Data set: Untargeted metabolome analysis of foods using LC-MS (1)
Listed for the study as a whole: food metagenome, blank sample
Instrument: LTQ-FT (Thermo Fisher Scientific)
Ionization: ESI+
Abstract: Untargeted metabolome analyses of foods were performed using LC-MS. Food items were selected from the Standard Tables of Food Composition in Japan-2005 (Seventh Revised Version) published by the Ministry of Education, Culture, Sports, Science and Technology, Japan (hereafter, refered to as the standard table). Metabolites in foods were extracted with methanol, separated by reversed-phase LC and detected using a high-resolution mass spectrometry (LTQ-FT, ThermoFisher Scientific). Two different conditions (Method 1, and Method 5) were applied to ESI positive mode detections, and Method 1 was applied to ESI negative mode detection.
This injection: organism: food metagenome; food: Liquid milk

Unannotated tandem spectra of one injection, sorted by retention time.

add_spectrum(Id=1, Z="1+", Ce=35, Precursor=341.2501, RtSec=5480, ms2={
    123.122: 31,
    124.926: 22,
    163.157: 23,
    207.063: 21,
    249.289: 53,
    301.179: 103,
    307.314: 56,
    312.368: 26,
    322.977: 20,
    325.221: 1000
})

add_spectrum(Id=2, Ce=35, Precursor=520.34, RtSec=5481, ms2={
    184.101: 262,
    267.720: 50,
    313.907: 46,
    443.870: 25,
    484.322: 58,
    501.900: 260,
    502.595: 1000
})

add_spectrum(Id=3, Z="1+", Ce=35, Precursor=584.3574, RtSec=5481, ms2={
    256.036: 31,
    432.814: 24,
    463.159: 61,
    464.161: 137,
    524.408: 26,
    566.591: 23,
    567.394: 231,
    568.296: 1000
})

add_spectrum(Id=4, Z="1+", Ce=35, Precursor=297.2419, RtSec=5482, ms2={
    183.037: 30,
    196.968: 47,
    221.149: 35,
    239.070: 68,
    261.160: 34,
    279.226: 1000
})

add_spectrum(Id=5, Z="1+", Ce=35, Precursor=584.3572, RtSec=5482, ms2={
    463.250: 104,
    567.140: 1000
})

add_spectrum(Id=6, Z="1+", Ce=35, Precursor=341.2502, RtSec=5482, ms2={
    109.147: 31,
    123.163: 29,
    161.192: 24,
    174.914: 24,
    257.291: 23,
    301.270: 50,
    307.322: 25,
    325.311: 1000
})

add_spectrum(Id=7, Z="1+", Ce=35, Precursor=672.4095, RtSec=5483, ms2={
    299.234: 32,
    372.813: 69,
    479.173: 22,
    523.285: 30,
    549.229: 21,
    551.352: 187,
    570.716: 25,
    605.529: 23,
    637.079: 23,
    653.492: 27,
    654.581: 32,
    655.288: 1000
})

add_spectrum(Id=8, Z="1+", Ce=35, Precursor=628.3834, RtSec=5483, ms2={
    373.385: 28,
    416.733: 46,
    417.468: 26,
    478.960: 21,
    504.724: 36,
    507.160: 113,
    523.380: 28,
    611.154: 1000
})

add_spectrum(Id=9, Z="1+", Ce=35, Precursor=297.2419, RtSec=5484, ms2={
    138.890: 21,
    197.012: 62,
    221.048: 31,
    237.245: 47,
    239.152: 105,
    255.159: 24,
    261.240: 33,
    279.268: 1000
})

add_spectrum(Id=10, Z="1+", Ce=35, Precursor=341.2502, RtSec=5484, ms2={
    181.185: 27,
    301.276: 161,
    307.341: 29,
    325.339: 1000
})

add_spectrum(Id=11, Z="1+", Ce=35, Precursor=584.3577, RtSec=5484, ms2={
    463.134: 126,
    567.267: 1000
})

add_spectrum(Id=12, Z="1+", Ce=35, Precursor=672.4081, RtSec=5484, ms2={
    267.186: 21,
    353.107: 41,
    355.052: 23,
    373.146: 110,
    413.346: 21,
    416.983: 21,
    507.147: 27,
    523.165: 43,
    548.782: 33,
    551.296: 112,
    567.179: 27,
    605.281: 24,
    654.304: 29,
    655.366: 1000
})
